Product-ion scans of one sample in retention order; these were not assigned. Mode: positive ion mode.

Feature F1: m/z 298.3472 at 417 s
| m/z | rel. int. |
|---|---|
| 186.8260 | 500 |
| 202.8890 | 999 |
| 219.0822 | 594 |
| 237.1199 | 641 |
| 245.2171 | 518 |
| 246.1165 | 546 |
| 271.0859 | 396 |
| 284.2924 | 839 |

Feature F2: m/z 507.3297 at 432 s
| m/z | rel. int. |
|---|---|
| 177.0994 | 25 |
| 208.0605 | 50 |
| 233.0706 | 27 |
| 234.1311 | 25 |
| 246.8952 | 28 |
| 268.2217 | 31 |
| 271.1261 | 21 |
| 292.0597 | 31 |
| 311.2519 | 22 |
| 314.9302 | 26 |
| 326.1291 | 29 |
| 357.0490 | 26 |
| 389.8101 | 25 |
| 394.9979 | 29 |
| 442.1280 | 34 |
| 474.2609 | 22 |
| 489.3319 | 30 |
| 507.3303 | 999 |

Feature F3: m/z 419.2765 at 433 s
| m/z | rel. int. |
|---|---|
| 179.1414 | 91 |
| 186.9976 | 64 |
| 190.1637 | 52 |
| 199.0905 | 54 |
| 209.1150 | 100 |
| 217.1903 | 40 |
| 226.0987 | 49 |
| 232.0854 | 41 |
| 265.1052 | 72 |
| 273.1842 | 50 |
| 293.2427 | 66 |
| 347.2748 | 51 |
| 356.9832 | 51 |
| 357.1812 | 52 |
| 375.1809 | 57 |
| 394.1923 | 70 |
| 404.1741 | 49 |
| 419.2726 | 999 |

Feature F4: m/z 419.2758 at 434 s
| m/z | rel. int. |
|---|---|
| 175.0686 | 85 |
| 184.0694 | 76 |
| 229.1555 | 91 |
| 259.1492 | 115 |
| 269.2313 | 60 |
| 293.1352 | 135 |
| 305.1900 | 75 |
| 321.2547 | 137 |
| 333.1635 | 54 |
| 355.1894 | 83 |
| 363.0597 | 74 |
| 376.1806 | 64 |
| 383.3423 | 108 |
| 402.3296 | 55 |
| 412.2006 | 93 |
| 419.2758 | 999 |

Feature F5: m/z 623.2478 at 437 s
| m/z | rel. int. |
|---|---|
| 269.1475 | 333 |
| 373.2458 | 250 |
| 439.3145 | 220 |
| 517.2106 | 405 |
| 535.2273 | 452 |
| 540.0073 | 391 |
| 545.2206 | 736 |
| 546.2266 | 349 |
| 547.2245 | 306 |
| 548.2354 | 400 |
| 558.2573 | 239 |
| 573.2042 | 515 |
| 575.2307 | 353 |
| 577.2381 | 376 |
| 605.2560 | 722 |
| 606.2398 | 549 |
| 607.2510 | 558 |
| 623.2553 | 999 |

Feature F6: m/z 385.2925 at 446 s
| m/z | rel. int. |
|---|---|
| 202.0826 | 113 |
| 208.2068 | 125 |
| 256.2031 | 80 |
| 257.1355 | 87 |
| 298.9934 | 86 |
| 311.1226 | 100 |
| 323.2009 | 73 |
| 330.2354 | 113 |
| 331.2149 | 90 |
| 345.2076 | 67 |
| 359.1110 | 87 |
| 370.0800 | 49 |
| 385.2912 | 999 |

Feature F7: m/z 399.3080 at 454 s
| m/z | rel. int. |
|---|---|
| 185.1304 | 104 |
| 188.0685 | 42 |
| 200.1506 | 78 |
| 205.0855 | 70 |
| 227.1042 | 98 |
| 227.1814 | 87 |
| 289.0055 | 82 |
| 293.2343 | 91 |
| 303.2723 | 62 |
| 304.7391 | 92 |
| 320.2044 | 106 |
| 341.2250 | 73 |
| 348.8627 | 90 |
| 379.2968 | 88 |
| 399.3066 | 999 |

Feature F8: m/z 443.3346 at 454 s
| m/z | rel. int. |
|---|---|
| 175.1457 | 102 |
| 176.1227 | 75 |
| 193.0498 | 69 |
| 201.2072 | 79 |
| 202.1480 | 88 |
| 213.1306 | 86 |
| 242.9671 | 72 |
| 250.1590 | 63 |
| 260.9197 | 110 |
| 268.1709 | 75 |
| 283.2633 | 119 |
| 304.1489 | 97 |
| 310.9557 | 82 |
| 353.3215 | 70 |
| 385.1650 | 70 |
| 387.1801 | 79 |
| 407.3240 | 71 |
| 443.3339 | 999 |

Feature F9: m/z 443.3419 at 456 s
| m/z | rel. int. |
|---|---|
| 175.0092 | 511 |
| 184.1233 | 792 |
| 189.1617 | 718 |
| 191.1138 | 614 |
| 210.1308 | 496 |
| 217.1236 | 651 |
| 228.1464 | 518 |
| 241.1608 | 621 |
| 269.1878 | 570 |
| 274.2686 | 562 |
| 292.1720 | 829 |
| 297.6872 | 577 |
| 327.1006 | 555 |
| 334.2632 | 999 |
| 338.2915 | 511 |
| 345.1866 | 525 |
| 387.2632 | 547 |
| 425.3315 | 555 |

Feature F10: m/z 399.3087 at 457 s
| m/z | rel. int. |
|---|---|
| 189.2151 | 126 |
| 190.9497 | 137 |
| 191.2154 | 67 |
| 240.1982 | 134 |
| 264.0819 | 141 |
| 276.9448 | 149 |
| 292.9194 | 126 |
| 321.2146 | 92 |
| 341.1923 | 72 |
| 356.1915 | 121 |
| 382.1747 | 126 |
| 397.2394 | 117 |
| 399.3044 | 999 |

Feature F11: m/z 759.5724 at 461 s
| m/z | rel. int. |
|---|---|
| 184.0713 | 999 |
| 186.0989 | 118 |
| 189.1223 | 90 |
| 223.1720 | 77 |
| 313.2753 | 92 |
| 323.2683 | 92 |
| 340.3138 | 70 |
| 368.1452 | 77 |
| 377.1922 | 77 |
| 500.7994 | 71 |
| 525.0937 | 73 |
| 575.5005 | 95 |
| 625.1618 | 78 |
| 672.5705 | 68 |
| 696.2499 | 70 |
| 701.9493 | 85 |
| 724.5870 | 137 |
| 759.5751 | 69 |

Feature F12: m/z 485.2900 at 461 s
| m/z | rel. int. |
|---|---|
| 189.0885 | 959 |
| 203.1265 | 719 |
| 241.0309 | 669 |
| 272.1766 | 689 |
| 312.2307 | 999 |
| 317.0913 | 619 |
| 346.9702 | 529 |
| 360.0617 | 759 |
| 363.0732 | 629 |
| 377.1155 | 639 |
| 384.9182 | 759 |
| 386.7303 | 529 |
| 389.9683 | 599 |
| 390.0482 | 779 |
| 390.2895 | 749 |
| 443.1750 | 649 |
| 446.8185 | 699 |
| 455.3435 | 619 |

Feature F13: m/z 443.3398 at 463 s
| m/z | rel. int. |
|---|---|
| 185.1333 | 703 |
| 186.0812 | 542 |
| 191.1046 | 956 |
| 209.1309 | 703 |
| 211.1102 | 525 |
| 215.1394 | 643 |
| 242.2049 | 643 |
| 253.1527 | 703 |
| 269.1902 | 601 |
| 303.2625 | 601 |
| 309.2256 | 779 |
| 335.1642 | 999 |
| 362.2939 | 796 |
| 377.4500 | 813 |
| 384.2161 | 627 |
| 385.3073 | 762 |
| 405.3493 | 610 |
| 429.3151 | 542 |

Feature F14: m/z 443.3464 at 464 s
| m/z | rel. int. |
|---|---|
| 183.1150 | 622 |
| 199.1548 | 576 |
| 201.1289 | 801 |
| 228.1917 | 734 |
| 230.1218 | 582 |
| 231.0910 | 999 |
| 234.0634 | 490 |
| 237.0897 | 370 |
| 247.1582 | 549 |
| 287.1116 | 470 |
| 305.1185 | 443 |
| 319.2001 | 463 |
| 323.2436 | 516 |
| 341.2393 | 470 |
| 367.2976 | 423 |
| 404.9749 | 390 |
| 412.3653 | 576 |
| 425.2131 | 536 |

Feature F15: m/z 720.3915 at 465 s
| m/z | rel. int. |
|---|---|
| 177.0264 | 164 |
| 201.1330 | 148 |
| 253.1973 | 148 |
| 286.1808 | 133 |
| 323.2141 | 182 |
| 331.1129 | 140 |
| 407.2433 | 133 |
| 419.7282 | 135 |
| 427.7502 | 125 |
| 439.1895 | 174 |
| 443.2473 | 146 |
| 495.3020 | 125 |
| 577.5142 | 352 |
| 578.5127 | 271 |
| 610.2072 | 138 |
| 660.3750 | 156 |
| 701.4689 | 138 |
| 720.3989 | 999 |

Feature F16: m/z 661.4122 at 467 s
| m/z | rel. int. |
|---|---|
| 201.1628 | 90 |
| 209.1164 | 173 |
| 211.1484 | 92 |
| 212.0847 | 96 |
| 215.1791 | 111 |
| 257.0486 | 96 |
| 302.2612 | 91 |
| 317.1767 | 100 |
| 317.2087 | 103 |
| 365.2551 | 109 |
| 376.9725 | 95 |
| 485.0263 | 97 |
| 574.1693 | 100 |
| 589.3724 | 170 |
| 601.1494 | 96 |
| 625.3138 | 114 |
| 644.4479 | 118 |
| 661.4122 | 999 |

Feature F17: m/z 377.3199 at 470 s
| m/z | rel. int. |
|---|---|
| 172.1288 | 72 |
| 173.1307 | 85 |
| 184.1152 | 82 |
| 197.1387 | 108 |
| 198.1330 | 66 |
| 199.1079 | 53 |
| 200.1514 | 85 |
| 209.1143 | 34 |
| 237.1678 | 58 |
| 242.0578 | 81 |
| 251.1762 | 72 |
| 311.2829 | 67 |
| 317.2090 | 96 |
| 330.3933 | 34 |
| 346.7806 | 54 |
| 359.2541 | 126 |
| 362.2966 | 58 |
| 377.3234 | 999 |

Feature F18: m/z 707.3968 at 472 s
| m/z | rel. int. |
|---|---|
| 202.0927 | 86 |
| 223.0584 | 121 |
| 239.0080 | 74 |
| 317.0665 | 96 |
| 322.6555 | 81 |
| 359.9658 | 75 |
| 414.1647 | 74 |
| 419.1000 | 110 |
| 427.2730 | 82 |
| 435.2354 | 111 |
| 438.7848 | 81 |
| 439.2135 | 110 |
| 463.3249 | 70 |
| 469.3582 | 87 |
| 507.8303 | 102 |
| 517.3303 | 81 |
| 705.4663 | 87 |
| 707.3970 | 999 |

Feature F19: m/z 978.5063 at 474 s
| m/z | rel. int. |
|---|---|
| 204.0497 | 523 |
| 205.0697 | 412 |
| 237.0705 | 442 |
| 311.0888 | 488 |
| 406.2177 | 494 |
| 407.2705 | 581 |
| 409.3458 | 517 |
| 415.1360 | 453 |
| 485.2727 | 999 |
| 495.2797 | 407 |
| 596.3965 | 482 |
| 623.4738 | 407 |
| 646.4593 | 604 |
| 649.3303 | 668 |
| 731.4988 | 697 |
| 755.1158 | 447 |
| 784.9577 | 529 |
| 822.5613 | 424 |

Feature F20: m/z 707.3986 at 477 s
| m/z | rel. int. |
|---|---|
| 184.0728 | 142 |
| 194.1236 | 89 |
| 194.9853 | 89 |
| 198.9183 | 105 |
| 237.2238 | 81 |
| 246.1023 | 75 |
| 263.1333 | 77 |
| 263.2315 | 91 |
| 265.1401 | 96 |
| 334.8487 | 83 |
| 345.2249 | 86 |
| 382.2186 | 96 |
| 537.6827 | 74 |
| 551.5374 | 95 |
| 635.4408 | 77 |
| 652.5698 | 71 |
| 668.5049 | 89 |
| 707.3984 | 999 |

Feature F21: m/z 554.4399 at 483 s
| m/z | rel. int. |
|---|---|
| 214.1374 | 99 |
| 235.1156 | 93 |
| 283.2566 | 332 |
| 284.2643 | 131 |
| 287.1772 | 101 |
| 293.0549 | 94 |
| 308.0437 | 117 |
| 335.2570 | 94 |
| 340.3200 | 999 |
| 341.3170 | 128 |
| 366.3194 | 94 |
| 389.2611 | 109 |
| 452.2079 | 120 |
| 501.4055 | 93 |
| 503.3253 | 97 |
| 537.4546 | 94 |
| 552.2289 | 117 |
| 552.5743 | 131 |

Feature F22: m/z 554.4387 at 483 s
| m/z | rel. int. |
|---|---|
| 179.1081 | 88 |
| 243.1364 | 64 |
| 265.1048 | 85 |
| 283.2572 | 64 |
| 284.2690 | 82 |
| 290.9436 | 110 |
| 299.0609 | 127 |
| 324.1648 | 79 |
| 340.3181 | 999 |
| 341.3312 | 128 |
| 357.1243 | 73 |
| 357.2421 | 94 |
| 424.3852 | 107 |
| 449.9578 | 82 |
| 483.2877 | 90 |
| 495.2951 | 65 |
| 551.1484 | 71 |
| 554.4371 | 83 |

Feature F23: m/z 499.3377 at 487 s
| m/z | rel. int. |
|---|---|
| 193.0897 | 78 |
| 213.1714 | 71 |
| 221.0385 | 98 |
| 273.1288 | 86 |
| 418.7972 | 87 |
| 422.8345 | 63 |
| 442.2769 | 62 |
| 448.3026 | 107 |
| 450.3254 | 113 |
| 457.1419 | 70 |
| 457.3319 | 92 |
| 465.2854 | 89 |
| 468.3249 | 73 |
| 480.3629 | 90 |
| 481.3396 | 80 |
| 497.2727 | 91 |
| 497.3470 | 73 |
| 499.3347 | 999 |

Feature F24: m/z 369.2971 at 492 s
| m/z | rel. int. |
|---|---|
| 173.0706 | 95 |
| 203.1481 | 95 |
| 204.1455 | 104 |
| 205.1471 | 126 |
| 219.1728 | 999 |
| 220.1802 | 95 |
| 288.1890 | 97 |
| 350.2088 | 110 |
| 369.2988 | 249 |

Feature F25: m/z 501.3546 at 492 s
| m/z | rel. int. |
|---|---|
| 181.1257 | 92 |
| 201.1595 | 125 |
| 239.0973 | 97 |
| 309.3099 | 80 |
| 325.2362 | 172 |
| 329.2089 | 43 |
| 337.8793 | 40 |
| 350.1469 | 88 |
| 396.2300 | 97 |
| 439.3104 | 48 |
| 444.1928 | 99 |
| 445.3499 | 64 |
| 466.3488 | 57 |
| 483.3364 | 71 |
| 501.3561 | 999 |

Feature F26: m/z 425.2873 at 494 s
| m/z | rel. int. |
|---|---|
| 172.1440 | 174 |
| 181.1014 | 160 |
| 183.1153 | 94 |
| 186.1070 | 86 |
| 197.1349 | 112 |
| 214.1316 | 111 |
| 218.1587 | 49 |
| 239.1469 | 92 |
| 253.1883 | 119 |
| 262.1307 | 78 |
| 283.2477 | 148 |
| 301.2492 | 78 |
| 317.2105 | 118 |
| 365.1892 | 49 |
| 390.2201 | 88 |
| 391.2780 | 76 |
| 423.4712 | 169 |
| 425.2844 | 999 |

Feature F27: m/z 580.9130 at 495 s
| m/z | rel. int. |
|---|---|
| 237.1161 | 527 |
| 264.1676 | 767 |
| 270.0577 | 488 |
| 313.1946 | 480 |
| 365.2406 | 581 |
| 389.2513 | 798 |
| 393.1954 | 465 |
| 405.3447 | 511 |
| 416.2301 | 496 |
| 447.2867 | 743 |
| 452.2342 | 488 |
| 463.3746 | 472 |
| 467.3070 | 674 |
| 505.3299 | 488 |
| 511.3690 | 565 |
| 530.3393 | 713 |
| 550.3993 | 999 |
| 577.5087 | 681 |

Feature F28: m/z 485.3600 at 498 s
| m/z | rel. int. |
|---|---|
| 201.1230 | 152 |
| 205.1909 | 121 |
| 236.1275 | 161 |
| 240.1489 | 90 |
| 248.9850 | 159 |
| 252.8016 | 90 |
| 267.1545 | 60 |
| 342.9981 | 88 |
| 413.1656 | 106 |
| 421.2950 | 113 |
| 465.3253 | 86 |
| 483.3011 | 91 |
| 483.4001 | 240 |
| 485.3652 | 999 |

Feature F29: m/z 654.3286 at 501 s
| m/z | rel. int. |
|---|---|
| 194.1202 | 155 |
| 209.0486 | 115 |
| 225.1115 | 130 |
| 336.1884 | 111 |
| 414.1617 | 122 |
| 505.3199 | 130 |
| 525.1824 | 412 |
| 551.3783 | 107 |
| 581.2454 | 999 |
| 582.2609 | 131 |
| 583.2311 | 117 |
| 591.3822 | 117 |
| 618.4592 | 158 |
| 636.4559 | 122 |
| 637.3033 | 645 |
| 638.3111 | 172 |
| 651.2626 | 362 |
| 652.2817 | 188 |

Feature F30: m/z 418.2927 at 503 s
| m/z | rel. int. |
|---|---|
| 201.1636 | 108 |
| 215.0969 | 153 |
| 225.1628 | 127 |
| 233.0824 | 79 |
| 252.1283 | 110 |
| 281.1053 | 160 |
| 296.1665 | 108 |
| 306.1623 | 184 |
| 307.1642 | 90 |
| 315.0878 | 70 |
| 324.1539 | 45 |
| 325.9083 | 74 |
| 362.2275 | 138 |
| 368.9326 | 95 |
| 416.2629 | 155 |
| 418.2899 | 999 |

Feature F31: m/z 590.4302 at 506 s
| m/z | rel. int. |
|---|---|
| 202.0602 | 170 |
| 216.1549 | 202 |
| 234.1448 | 188 |
| 267.1646 | 178 |
| 313.2004 | 186 |
| 332.2215 | 196 |
| 333.1686 | 198 |
| 333.2215 | 360 |
| 354.2324 | 218 |
| 502.2532 | 174 |
| 530.3408 | 188 |
| 533.2516 | 999 |
| 537.4274 | 198 |
| 569.5283 | 919 |
| 570.5322 | 252 |
| 571.5342 | 174 |
| 575.2771 | 172 |
| 588.3546 | 188 |

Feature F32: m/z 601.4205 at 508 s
| m/z | rel. int. |
|---|---|
| 181.0798 | 421 |
| 187.1483 | 452 |
| 197.1189 | 520 |
| 212.1504 | 500 |
| 235.0714 | 421 |
| 276.1235 | 531 |
| 313.2065 | 583 |
| 329.1971 | 436 |
| 409.2770 | 484 |
| 427.1747 | 473 |
| 447.2937 | 841 |
| 470.2873 | 463 |
| 495.3569 | 447 |
| 505.3304 | 620 |
| 521.4054 | 999 |
| 522.3961 | 558 |
| 563.3734 | 715 |
| 599.4584 | 904 |

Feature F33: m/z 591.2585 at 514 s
| m/z | rel. int. |
|---|---|
| 189.1215 | 27 |
| 199.1155 | 30 |
| 281.0654 | 26 |
| 351.1502 | 35 |
| 447.2154 | 26 |
| 459.2734 | 27 |
| 473.2356 | 41 |
| 477.2470 | 46 |
| 487.2453 | 27 |
| 531.2399 | 356 |
| 532.2347 | 145 |
| 532.2991 | 26 |
| 533.2536 | 240 |
| 534.2980 | 26 |
| 548.2655 | 25 |
| 575.2621 | 26 |
| 589.4345 | 27 |
| 591.2570 | 999 |

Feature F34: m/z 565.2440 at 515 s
| m/z | rel. int. |
|---|---|
| 226.1555 | 63 |
| 229.1184 | 55 |
| 285.2022 | 55 |
| 452.2176 | 61 |
| 477.2652 | 113 |
| 489.2220 | 65 |
| 492.2124 | 182 |
| 493.2565 | 57 |
| 494.2553 | 66 |
| 503.2426 | 403 |
| 504.2485 | 234 |
| 505.2919 | 67 |
| 521.2562 | 320 |
| 522.2598 | 64 |
| 523.2592 | 93 |
| 537.2372 | 81 |
| 563.3713 | 68 |
| 565.2416 | 999 |

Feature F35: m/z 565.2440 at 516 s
| m/z | rel. int. |
|---|---|
| 244.1368 | 82 |
| 329.2188 | 87 |
| 386.1938 | 99 |
| 391.2066 | 84 |
| 464.2127 | 103 |
| 477.2703 | 118 |
| 491.1937 | 116 |
| 493.2623 | 103 |
| 494.2644 | 130 |
| 503.2404 | 659 |
| 504.2641 | 251 |
| 506.2222 | 89 |
| 521.2556 | 385 |
| 522.2439 | 165 |
| 522.2781 | 94 |
| 537.2532 | 253 |
| 538.2435 | 108 |
| 565.2435 | 999 |

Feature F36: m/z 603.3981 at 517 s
| m/z | rel. int. |
|---|---|
| 241.2012 | 144 |
| 242.0992 | 194 |
| 247.1453 | 135 |
| 312.1562 | 146 |
| 313.1844 | 198 |
| 325.2133 | 256 |
| 358.1654 | 154 |
| 371.1688 | 129 |
| 409.2747 | 139 |
| 462.2397 | 199 |
| 491.2727 | 332 |
| 517.3284 | 150 |
| 521.3846 | 198 |
| 543.3835 | 262 |
| 544.4003 | 196 |
| 568.3591 | 165 |
| 593.2808 | 133 |
| 603.3945 | 999 |

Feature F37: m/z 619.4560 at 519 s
| m/z | rel. int. |
|---|---|
| 177.0266 | 265 |
| 192.0728 | 163 |
| 203.1452 | 168 |
| 209.1157 | 163 |
| 221.1861 | 173 |
| 253.2014 | 197 |
| 269.1105 | 210 |
| 293.1968 | 163 |
| 294.1682 | 176 |
| 348.2398 | 207 |
| 382.6860 | 194 |
| 417.3148 | 181 |
| 477.3889 | 244 |
| 561.1303 | 205 |
| 583.4144 | 425 |
| 585.4594 | 270 |
| 617.4144 | 999 |
| 617.7646 | 197 |

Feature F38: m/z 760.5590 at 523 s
| m/z | rel. int. |
|---|---|
| 184.0727 | 999 |
| 184.1026 | 65 |
| 185.0756 | 65 |
| 233.1978 | 51 |
| 261.2189 | 53 |
| 272.2596 | 276 |
| 273.2247 | 51 |
| 274.2534 | 83 |
| 290.2434 | 169 |
| 291.2350 | 61 |
| 292.2367 | 57 |
| 308.2565 | 83 |
| 411.3610 | 73 |
| 436.3458 | 52 |
| 437.3460 | 71 |
| 575.5023 | 66 |
| 577.5121 | 51 |
| 758.5621 | 51 |

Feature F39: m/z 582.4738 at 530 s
| m/z | rel. int. |
|---|---|
| 205.0879 | 88 |
| 219.1756 | 85 |
| 278.1426 | 70 |
| 282.2738 | 79 |
| 283.9524 | 84 |
| 311.3127 | 73 |
| 364.2162 | 91 |
| 368.3523 | 999 |
| 369.3637 | 427 |
| 370.3504 | 77 |
| 394.3708 | 211 |
| 395.3959 | 70 |
| 398.2909 | 72 |
| 399.3615 | 68 |
| 415.2209 | 68 |
| 417.2436 | 74 |
| 469.4258 | 76 |
| 526.3520 | 68 |

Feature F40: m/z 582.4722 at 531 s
| m/z | rel. int. |
|---|---|
| 219.1835 | 118 |
| 221.0836 | 180 |
| 311.2956 | 217 |
| 312.2997 | 99 |
| 323.0521 | 116 |
| 335.2069 | 149 |
| 347.1541 | 86 |
| 368.3550 | 999 |
| 369.3547 | 537 |
| 370.3468 | 120 |
| 378.2269 | 120 |
| 394.3834 | 243 |
| 422.2508 | 106 |
| 439.0950 | 132 |
| 469.3666 | 91 |
| 502.3157 | 111 |
| 533.2402 | 87 |
| 559.3176 | 154 |

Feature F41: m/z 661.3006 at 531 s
| m/z | rel. int. |
|---|---|
| 241.0834 | 105 |
| 459.2177 | 261 |
| 461.2234 | 110 |
| 473.2369 | 350 |
| 475.2330 | 106 |
| 487.2534 | 273 |
| 488.2495 | 290 |
| 488.2928 | 123 |
| 515.2426 | 341 |
| 516.2468 | 169 |
| 532.2345 | 101 |
| 543.2395 | 101 |
| 547.2704 | 206 |
| 549.2817 | 107 |
| 573.2835 | 99 |
| 575.2635 | 999 |
| 576.2657 | 487 |
| 661.3044 | 423 |

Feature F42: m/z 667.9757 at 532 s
| m/z | rel. int. |
|---|---|
| 219.1688 | 427 |
| 268.2643 | 568 |
| 268.9650 | 352 |
| 391.1026 | 352 |
| 447.2961 | 651 |
| 466.3325 | 357 |
| 503.3178 | 440 |
| 540.4218 | 387 |
| 550.4032 | 484 |
| 591.3826 | 365 |
| 609.5089 | 422 |
| 647.4695 | 357 |
| 650.4528 | 387 |
| 664.4778 | 379 |
| 664.5414 | 365 |
| 665.4276 | 999 |
| 666.3884 | 511 |
| 666.4321 | 951 |

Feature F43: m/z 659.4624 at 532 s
| m/z | rel. int. |
|---|---|
| 295.1387 | 155 |
| 313.1925 | 188 |
| 318.2076 | 172 |
| 410.1543 | 167 |
| 447.2985 | 288 |
| 505.3290 | 257 |
| 506.3982 | 176 |
| 515.2383 | 239 |
| 517.2426 | 181 |
| 553.3053 | 148 |
| 561.3583 | 272 |
| 563.4089 | 274 |
| 575.2645 | 999 |
| 576.2831 | 260 |
| 597.4298 | 160 |
| 611.4226 | 158 |
| 638.4502 | 162 |
| 657.4066 | 424 |

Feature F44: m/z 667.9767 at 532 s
| m/z | rel. int. |
|---|---|
| 256.1390 | 528 |
| 282.1303 | 528 |
| 293.1773 | 826 |
| 322.1686 | 380 |
| 328.1858 | 557 |
| 329.1980 | 384 |
| 389.2526 | 639 |
| 448.2986 | 629 |
| 467.3159 | 418 |
| 505.3323 | 999 |
| 573.4813 | 399 |
| 633.4955 | 615 |
| 650.4415 | 735 |
| 651.4526 | 437 |
| 652.4590 | 706 |
| 665.3072 | 989 |
| 665.3636 | 389 |
| 665.4345 | 461 |

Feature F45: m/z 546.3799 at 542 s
| m/z | rel. int. |
|---|---|
| 201.1726 | 61 |
| 223.0666 | 63 |
| 223.0944 | 86 |
| 224.1049 | 69 |
| 227.0928 | 69 |
| 249.1292 | 62 |
| 256.0850 | 69 |
| 261.1810 | 67 |
| 265.1448 | 131 |
| 266.1398 | 81 |
| 335.2751 | 77 |
| 432.2364 | 250 |
| 434.2534 | 214 |
| 435.2561 | 77 |
| 526.8640 | 67 |
| 544.3618 | 198 |
| 544.4212 | 119 |
| 546.3738 | 999 |

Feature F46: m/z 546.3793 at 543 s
| m/z | rel. int. |
|---|---|
| 183.0673 | 174 |
| 207.0619 | 46 |
| 216.1459 | 66 |
| 225.0750 | 49 |
| 237.1587 | 46 |
| 245.1041 | 68 |
| 325.0805 | 54 |
| 376.1761 | 46 |
| 432.2452 | 86 |
| 434.2487 | 229 |
| 435.2584 | 100 |
| 437.2203 | 54 |
| 489.3178 | 119 |
| 526.4301 | 63 |
| 530.9213 | 77 |
| 543.4694 | 49 |
| 544.3672 | 83 |
| 546.3745 | 999 |

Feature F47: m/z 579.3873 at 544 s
| m/z | rel. int. |
|---|---|
| 242.0747 | 78 |
| 270.9335 | 96 |
| 278.1869 | 77 |
| 282.2806 | 103 |
| 293.1822 | 87 |
| 324.2375 | 80 |
| 373.1973 | 70 |
| 417.3715 | 92 |
| 449.2597 | 110 |
| 465.2462 | 504 |
| 466.2428 | 194 |
| 467.2578 | 160 |
| 489.2066 | 95 |
| 538.3666 | 83 |
| 576.3650 | 77 |
| 577.3653 | 683 |
| 577.4116 | 121 |
| 579.3834 | 999 |

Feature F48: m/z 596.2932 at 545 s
| m/z | rel. int. |
|---|---|
| 190.0532 | 18 |
| 191.0691 | 15 |
| 193.1602 | 16 |
| 200.1214 | 17 |
| 242.1656 | 19 |
| 256.1959 | 15 |
| 281.2442 | 14 |
| 282.2786 | 26 |
| 295.2767 | 16 |
| 306.1930 | 19 |
| 313.1760 | 15 |
| 333.0838 | 16 |
| 423.0209 | 15 |
| 447.3152 | 16 |
| 497.2716 | 59 |
| 593.4082 | 24 |
| 594.4140 | 21 |
| 596.2916 | 999 |

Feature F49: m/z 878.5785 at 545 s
| m/z | rel. int. |
|---|---|
| 219.1763 | 138 |
| 248.8605 | 97 |
| 415.1742 | 443 |
| 416.1775 | 193 |
| 471.2353 | 637 |
| 472.2458 | 211 |
| 473.2349 | 101 |
| 527.2979 | 999 |
| 528.3013 | 266 |
| 581.2358 | 338 |
| 583.3594 | 157 |
| 603.5303 | 122 |
| 619.2827 | 157 |
| 637.2944 | 90 |
| 675.3522 | 108 |
| 676.3493 | 106 |
| 731.4160 | 94 |
| 876.5322 | 90 |

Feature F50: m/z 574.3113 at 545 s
| m/z | rel. int. |
|---|---|
| 239.0606 | 159 |
| 239.0784 | 138 |
| 259.1611 | 155 |
| 298.0983 | 144 |
| 347.1751 | 346 |
| 361.1284 | 150 |
| 362.1414 | 198 |
| 368.1335 | 138 |
| 389.1306 | 272 |
| 431.1402 | 189 |
| 445.1990 | 708 |
| 446.2039 | 380 |
| 465.2486 | 251 |
| 487.1962 | 330 |
| 488.2166 | 171 |
| 543.2671 | 999 |
| 544.2708 | 328 |
| 555.4344 | 160 |

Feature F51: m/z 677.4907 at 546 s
| m/z | rel. int. |
|---|---|
| 237.1627 | 275 |
| 273.1779 | 226 |
| 281.1062 | 226 |
| 288.1434 | 240 |
| 289.1804 | 290 |
| 367.2660 | 231 |
| 406.1812 | 273 |
| 425.3223 | 287 |
| 477.3334 | 284 |
| 560.4220 | 284 |
| 576.5053 | 366 |
| 577.5092 | 223 |
| 589.8041 | 226 |
| 594.4879 | 252 |
| 667.9249 | 261 |
| 674.4562 | 999 |
| 675.4525 | 867 |
| 675.5404 | 284 |

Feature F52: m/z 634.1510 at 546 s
| m/z | rel. int. |
|---|---|
| 249.1258 | 374 |
| 266.1384 | 226 |
| 281.0542 | 189 |
| 285.0114 | 201 |
| 287.0118 | 278 |
| 293.1766 | 751 |
| 299.0675 | 298 |
| 319.1839 | 206 |
| 343.0323 | 196 |
| 356.0676 | 266 |
| 357.0731 | 456 |
| 358.0614 | 761 |
| 359.0730 | 220 |
| 360.0370 | 251 |
| 397.2906 | 211 |
| 474.4723 | 206 |
| 632.4124 | 999 |
| 634.1492 | 757 |

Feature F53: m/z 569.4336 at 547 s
| m/z | rel. int. |
|---|---|
| 210.0724 | 79 |
| 219.1699 | 147 |
| 221.0423 | 112 |
| 237.1329 | 78 |
| 251.1471 | 202 |
| 252.1360 | 73 |
| 255.1705 | 79 |
| 267.1299 | 93 |
| 280.1609 | 99 |
| 283.2739 | 76 |
| 307.2086 | 524 |
| 341.2351 | 70 |
| 363.2677 | 999 |
| 364.2782 | 230 |
| 379.3793 | 68 |
| 513.3722 | 199 |
| 567.3835 | 99 |
| 569.4406 | 818 |

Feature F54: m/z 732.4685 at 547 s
| m/z | rel. int. |
|---|---|
| 184.0736 | 333 |
| 289.1637 | 71 |
| 306.1686 | 318 |
| 307.1740 | 55 |
| 321.1989 | 68 |
| 324.1859 | 85 |
| 392.2143 | 51 |
| 396.1674 | 58 |
| 423.1445 | 54 |
| 560.3248 | 70 |
| 564.8633 | 51 |
| 589.5328 | 54 |
| 590.5110 | 83 |
| 602.4709 | 54 |
| 620.3420 | 80 |
| 672.4391 | 328 |
| 673.4490 | 145 |
| 732.4659 | 999 |

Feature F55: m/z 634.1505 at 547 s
| m/z | rel. int. |
|---|---|
| 207.0667 | 189 |
| 225.0562 | 189 |
| 248.1318 | 170 |
| 253.1046 | 221 |
| 262.0862 | 209 |
| 266.1448 | 308 |
| 267.1420 | 249 |
| 288.0178 | 197 |
| 356.0757 | 231 |
| 357.0652 | 300 |
| 358.0689 | 473 |
| 395.3271 | 177 |
| 411.3707 | 180 |
| 572.3856 | 227 |
| 631.3868 | 185 |
| 631.4313 | 271 |
| 632.4036 | 391 |
| 634.1589 | 999 |

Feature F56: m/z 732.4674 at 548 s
| m/z | rel. int. |
|---|---|
| 184.0732 | 736 |
| 302.1347 | 61 |
| 306.1694 | 263 |
| 307.1746 | 130 |
| 348.1812 | 62 |
| 348.2190 | 58 |
| 366.1919 | 102 |
| 448.1988 | 70 |
| 484.3299 | 54 |
| 560.3459 | 70 |
| 593.5108 | 54 |
| 620.3409 | 85 |
| 638.4601 | 56 |
| 671.4669 | 97 |
| 672.4503 | 366 |
| 673.4600 | 62 |
| 674.2533 | 55 |
| 732.4667 | 999 |

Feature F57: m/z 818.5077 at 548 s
| m/z | rel. int. |
|---|---|
| 183.1126 | 100 |
| 184.0746 | 307 |
| 193.1308 | 131 |
| 194.1183 | 101 |
| 198.9848 | 107 |
| 222.0197 | 105 |
| 223.0644 | 93 |
| 253.2109 | 104 |
| 332.1782 | 132 |
| 359.0290 | 92 |
| 392.2081 | 143 |
| 405.0864 | 118 |
| 469.3247 | 107 |
| 584.3560 | 92 |
| 757.5187 | 114 |
| 758.4789 | 201 |
| 815.6246 | 111 |
| 818.5057 | 999 |

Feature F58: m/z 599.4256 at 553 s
| m/z | rel. int. |
|---|---|
| 179.0744 | 101 |
| 197.1336 | 121 |
| 208.1308 | 116 |
| 231.1023 | 133 |
| 232.1486 | 112 |
| 271.2356 | 136 |
| 291.2312 | 112 |
| 312.2706 | 112 |
| 313.2738 | 124 |
| 343.3217 | 111 |
| 374.3073 | 102 |
| 383.3249 | 119 |
| 397.3852 | 111 |
| 417.3194 | 106 |
| 489.2571 | 99 |
| 597.3959 | 277 |
| 597.4564 | 123 |
| 599.4323 | 999 |

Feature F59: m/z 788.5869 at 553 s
| m/z | rel. int. |
|---|---|
| 184.0737 | 999 |
| 257.2263 | 116 |
| 261.2195 | 132 |
| 273.2240 | 177 |
| 274.2242 | 109 |
| 274.2559 | 199 |
| 275.2389 | 189 |
| 290.2495 | 295 |
| 291.2488 | 125 |
| 292.2623 | 178 |
| 300.2892 | 484 |
| 301.2968 | 113 |
| 308.2567 | 308 |
| 464.3766 | 120 |
| 556.5067 | 121 |
| 591.5203 | 100 |
| 603.5353 | 112 |
| 786.5834 | 120 |

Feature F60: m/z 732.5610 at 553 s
| m/z | rel. int. |
|---|---|
| 184.0723 | 562 |
| 245.2258 | 90 |
| 250.2573 | 67 |
| 262.2529 | 304 |
| 263.2453 | 90 |
| 272.2612 | 103 |
| 280.2641 | 383 |
| 281.2631 | 93 |
| 298.2725 | 130 |
| 306.1721 | 118 |
| 314.2666 | 67 |
| 534.4861 | 340 |
| 552.4971 | 999 |
| 553.5013 | 456 |
| 560.3261 | 97 |
| 570.5046 | 209 |
| 672.4371 | 130 |
| 673.4496 | 67 |

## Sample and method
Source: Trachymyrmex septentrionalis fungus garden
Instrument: maXis
Study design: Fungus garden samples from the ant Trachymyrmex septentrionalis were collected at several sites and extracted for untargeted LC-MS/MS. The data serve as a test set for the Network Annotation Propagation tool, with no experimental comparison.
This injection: material: fungus garden; method: C18 reversed phase, ESI, maXis Q-TOF; extract: dichloromethane/methanol
Project: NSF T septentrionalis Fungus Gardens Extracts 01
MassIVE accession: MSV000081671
